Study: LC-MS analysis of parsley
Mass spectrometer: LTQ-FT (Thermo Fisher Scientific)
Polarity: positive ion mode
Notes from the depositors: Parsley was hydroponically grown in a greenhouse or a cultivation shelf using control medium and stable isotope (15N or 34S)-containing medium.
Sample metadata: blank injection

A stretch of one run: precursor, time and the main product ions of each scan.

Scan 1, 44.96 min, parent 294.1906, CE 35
	101.0754   26
	113.0542   20
	120.8736   30
	123.0626   23
	173.2035   32
	249.0146   999
	276.2569   147
	277.0793   27

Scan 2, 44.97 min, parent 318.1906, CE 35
	95.0308   50
	109.1280   35
	123.1377   35
	137.0871   23
	141.1065   53
	157.0621   25
	158.0484   26
	159.0059   72
	169.1237   71
	172.1771   82
	182.9220   60
	195.1150   37
	201.2132   30
	204.2114   25
	213.1172   68
	214.9073   30
	219.0591   49
	226.9091   27
	237.1331   72
	240.7589   28
	255.1191   470
	257.0887   45
	259.0633   37
	261.0776   28
	262.2873   62
	265.0239   35
	268.7933   33
	272.0995   103
	272.9077   172
	275.0243   101
	276.8462   413
	282.8978   244
	287.2610   63
	300.0805   999
	301.0684   514
	303.0163   34

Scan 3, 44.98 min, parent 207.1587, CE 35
	88.9737   163
	132.9528   442
	145.1285   256
	151.0126   999
	189.1521   83

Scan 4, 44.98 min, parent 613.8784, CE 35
	279.1818   999
	362.2010   822
	385.2001   472
	389.3640   554
	405.0886   415
	453.1309   209
	469.0083   435
	515.2720   169
	547.2164   537
	561.0674   415
	567.8346   546
	578.0469   236
	591.8264   643
	598.6118   353

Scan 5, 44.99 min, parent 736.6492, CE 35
	606.1299   768
	615.3489   999
	628.2105   489
	641.2161   728
	665.4128   659
	682.5200   809
	690.0689   732
	693.0866   618
	719.5906   725

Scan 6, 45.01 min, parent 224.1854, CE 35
	164.9952   20
	178.0285   26
	182.9405   837
	200.7612   78
	206.1308   67
	207.0379   999
	207.9435   119

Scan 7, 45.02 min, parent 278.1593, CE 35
	80.8774   26
	95.0379   30
	111.1089   48
	114.9496   120
	124.9914   111
	143.0888   43
	148.8724   30
	157.9213   45
	169.1313   45
	179.9179   24
	186.0371   28
	189.0891   78
	193.1534   72
	201.0138   47
	204.0192   251
	214.0961   40
	214.9842   267
	219.0337   74
	229.0373   122
	234.1384   38
	235.1867   317
	237.0771   240
	242.1590   372
	242.8330   860
	246.9151   26
	249.9450   94
	252.2935   158
	260.0349   999
	260.8527   152
	269.2185   156

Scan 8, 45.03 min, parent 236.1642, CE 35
	151.0039   89
	166.0126   999
	180.0513   21
	218.0592   22
	221.2321   26

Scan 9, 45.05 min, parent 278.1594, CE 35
	98.0957   58
	115.1318   22
	122.9287   56
	130.0437   30
	137.1572   24
	138.9670   43
	143.0302   170
	145.0734   48
	156.0439   31
	162.0824   37
	164.9421   45
	168.9206   89
	172.9646   43
	186.9802   52
	191.1024   26
	201.0729   52
	203.9530   135
	208.1936   22
	214.1233   73
	214.9675   151
	217.9911   54
	219.0136   74
	230.1469   26
	232.2298   215
	233.1336   44
	234.1678   87
	235.2422   119
	236.1950   356
	236.9130   212
	238.8008   24
	242.7465   999
	254.2053   64
	255.0648   98
	260.0595   924
	261.2046   460

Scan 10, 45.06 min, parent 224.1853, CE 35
	177.9243   33
	182.9037   999
	207.0918   955
	208.0458   131

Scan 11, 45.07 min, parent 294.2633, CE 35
	100.9664   35
	121.0592   22
	123.0010   33
	230.2642   50
	231.0049   82
	249.1097   999
	252.8629   27
	276.0659   87
	276.7545   22

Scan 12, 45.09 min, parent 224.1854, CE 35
	165.0614   37
	182.9086   788
	200.8314   38
	207.0393   999
	208.1346   98

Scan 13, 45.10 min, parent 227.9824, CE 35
	186.9408   999
	190.9688   31
	209.1114   65
	210.2045   80

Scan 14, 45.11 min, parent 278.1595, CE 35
	95.1099   58
	121.9338   32
	139.0070   27
	142.0851   73
	142.9803   161
	157.1645   70
	163.9784   29
	169.0661   99
	177.0245   25
	179.0705   49
	185.9613   22
	188.1310   145
	191.0772   34
	191.8425   44
	204.0284   53
	214.8527   107
	218.7903   223
	231.7533   42
	233.1001   225
	234.1501   91
	235.0856   115
	236.0946   871
	236.9676   284
	242.1603   457
	242.9642   322
	246.7529   65
	250.1296   218
	251.2693   44
	254.9589   46
	260.0899   999
	261.0255   194

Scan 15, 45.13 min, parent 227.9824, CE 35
	169.0385   24
	170.1642   22
	186.9352   999
	193.1292   39
	209.0593   61
	210.0966   152
	211.0687   23

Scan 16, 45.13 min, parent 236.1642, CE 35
	150.9348   83
	166.1127   999
	180.1245   23
	221.0853   39

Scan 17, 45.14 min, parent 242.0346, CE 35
	80.8783   37
	90.8813   59
	95.0464   31
	97.0671   160
	108.8685   56
	110.0331   35
	113.1096   75
	116.0859   42
	119.1103   48
	121.1187   72
	123.0739   78
	123.9293   22
	127.1266   24
	132.0049   70
	135.0736   108
	149.1291   139
	157.0551   38
	168.0502   40
	170.0297   46
	182.1407   55
	192.1331   43
	196.2159   48
	197.2165   141
	198.0030   29
	199.7738   63
	200.9559   999
	205.1227   96
	206.1601   80
	213.2462   39
	214.0776   29
	218.8673   136
	223.1800   570
	225.1324   204
	229.8411   36
	232.9393   35

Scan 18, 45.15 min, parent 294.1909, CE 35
	101.0011   47
	121.0878   27
	123.0712   45
	173.0498   30
	181.0382   34
	229.7755   38
	230.8348   129
	238.2063   20
	247.8181   27
	249.0795   999
	252.8839   40
	276.1038   131
	276.9999   21

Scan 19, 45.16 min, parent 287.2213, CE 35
	92.9945   37
	125.0747   122
	160.9050   73
	163.0033   73
	164.9901   81
	168.9786   35
	171.0110   67
	173.1831   59
	174.9692   435
	177.1428   42
	187.1327   28
	188.8313   100
	193.0908   72
	197.0070   24
	199.1076   28
	201.0742   139
	205.1109   87
	209.1459   88
	215.0370   56
	223.1112   96
	224.1243   33
	225.0124   299
	227.1068   87
	227.8662   42
	231.1308   50
	241.0993   169
	242.1445   47
	243.2786   76
	245.7512   210
	251.9232   40
	259.1490   78
	269.2664   999
	270.2103   78

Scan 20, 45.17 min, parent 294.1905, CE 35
	101.0569   59
	123.0329   56
	172.9633   28
	180.9965   33
	229.7818   20
	249.0780   999
	252.9217   54
	276.2305   101
	276.9990   21

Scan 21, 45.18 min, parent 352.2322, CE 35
	123.0972   108
	125.0168   99
	130.9653   36
	139.0476   156
	154.8816   28
	164.8976   74
	179.0317   57
	180.8038   150
	191.9598   22
	199.0977   73
	215.1098   34
	231.0309   93
	236.0580   53
	254.9212   149
	255.8391   41
	270.8947   106
	278.1629   76
	280.7083   76
	288.0081   110
	288.8766   476
	290.0020   24
	293.1727   32
	306.1898   32
	307.0187   26
	311.2552   87
	324.9828   51
	329.0161   45
	334.1595   999
	335.0306   44
	337.2707   67

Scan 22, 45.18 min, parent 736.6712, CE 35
	456.1700   168
	535.8660   229
	560.9006   305
	700.3741   999
	716.2231   418
	718.5268   388

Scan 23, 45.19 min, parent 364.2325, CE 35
	108.9664   100
	115.0008   999
	118.8771   71
	122.9923   494
	127.0411   144
	147.1053   76
	152.0364   140
	159.1373   101
	161.1320   139
	169.0968   656
	172.8959   106
	181.0144   165
	195.0569   71
	214.9439   71
	223.2354   132
	227.1239   125
	235.2449   131
	251.0929   379
	252.2520   90
	257.8065   81
	261.3067   105
	261.9206   121
	282.9303   251
	300.8020   650
	303.0090   106
	304.1775   115
	314.9690   173
	318.2132   362
	319.1905   157
	320.3565   349
	322.3140   210
	329.1812   122
	335.6732   200
	337.0743   265
	346.1543   743
	347.2630   614

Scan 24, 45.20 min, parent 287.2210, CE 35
	94.9242   27
	98.9246   51
	109.0491   95
	110.9303   86
	124.8457   62
	135.0611   21
	151.0195   22
	160.9430   63
	174.9985   332
	176.0476   22
	184.1417   39
	186.8399   77
	188.9313   122
	190.0344   30
	193.2434   55
	198.0618   27
	203.0526   36
	213.0387   119
	223.1572   50
	225.0315   422
	229.2805   63
	231.0162   61
	241.1581   103
	246.2552   83
	256.2285   35
	259.1418   39
	269.0832   999
	270.1952   37

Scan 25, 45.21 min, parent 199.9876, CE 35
	97.0100   22
	158.8448   999
	181.0839   22
	182.1287   34

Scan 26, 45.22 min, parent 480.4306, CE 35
	192.9892   90
	248.9356   426
	266.1811   245
	267.0108   209
	285.1073   148
	291.2092   148
	299.1794   160
	316.9676   124
	353.9482   233
	360.0775   269
	362.7387   100
	366.7588   112
	408.2424   161
	416.8343   329
	418.8312   124
	420.8803   196
	427.2393   221
	433.9687   195
	434.8689   999
	438.9385   500
	444.3962   232
	448.3423   221
	462.2869   477
	463.3534   684
	471.9017   387

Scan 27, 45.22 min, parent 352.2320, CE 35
	111.0523   150
	121.0494   21
	123.0046   21
	125.0668   36
	130.9813   145
	136.9505   41
	165.1774   23
	204.0309   68
	221.0459   28
	230.7990   85
	240.1357   26
	252.1564   31
	280.7324   33
	307.3414   95
	309.9370   121
	311.0289   174
	316.1069   219
	317.3221   71
	325.0257   90
	329.1497   27
	334.1520   999
	335.0110   94

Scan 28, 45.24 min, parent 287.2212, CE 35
	99.0654   73
	111.0455   64
	122.8503   67
	123.9628   40
	134.1044   53
	156.8817   29
	158.9373   103
	161.0232   42
	162.9559   60
	167.0525   40
	169.0849   31
	174.9233   448
	177.1093   238
	177.9539   30
	180.9940   25
	186.8599   91
	188.9080   68
	193.1664   38
	200.8702   31
	206.9485   47
	213.1524   100
	216.1269   102
	223.0228   148
	225.0656   264
	229.0968   65
	231.1812   38
	241.0643   85
	241.9088   103
	242.9491   57
	244.8915   38
	245.8227   133
	251.3016   129
	253.2212   36
	269.1284   999
	270.0080   192
	280.1180   23

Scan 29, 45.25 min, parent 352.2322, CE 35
	110.9111   46
	112.9075   133
	114.8827   39
	117.0392   42
	123.0722   109
	124.9399   44
	130.9308   85
	137.0474   43
	139.0542   67
	141.0517   68
	169.0190   22
	170.1607   22
	179.0930   48
	181.1225   40
	201.8022   40
	221.1345   44
	229.7589   40
	240.0527   28
	252.2844   26
	258.0292   46
	263.1292   22
	271.2400   101
	278.2047   50
	292.9722   70
	296.8951   33
	307.0530   37
	307.9753   28
	311.0420   89
	329.3415   66
	334.1544   999
	334.9431   58
	335.9004   30
	336.8536   33

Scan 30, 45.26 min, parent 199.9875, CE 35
	111.0859   25
	122.1001   26
	158.8584   999
	182.0775   34
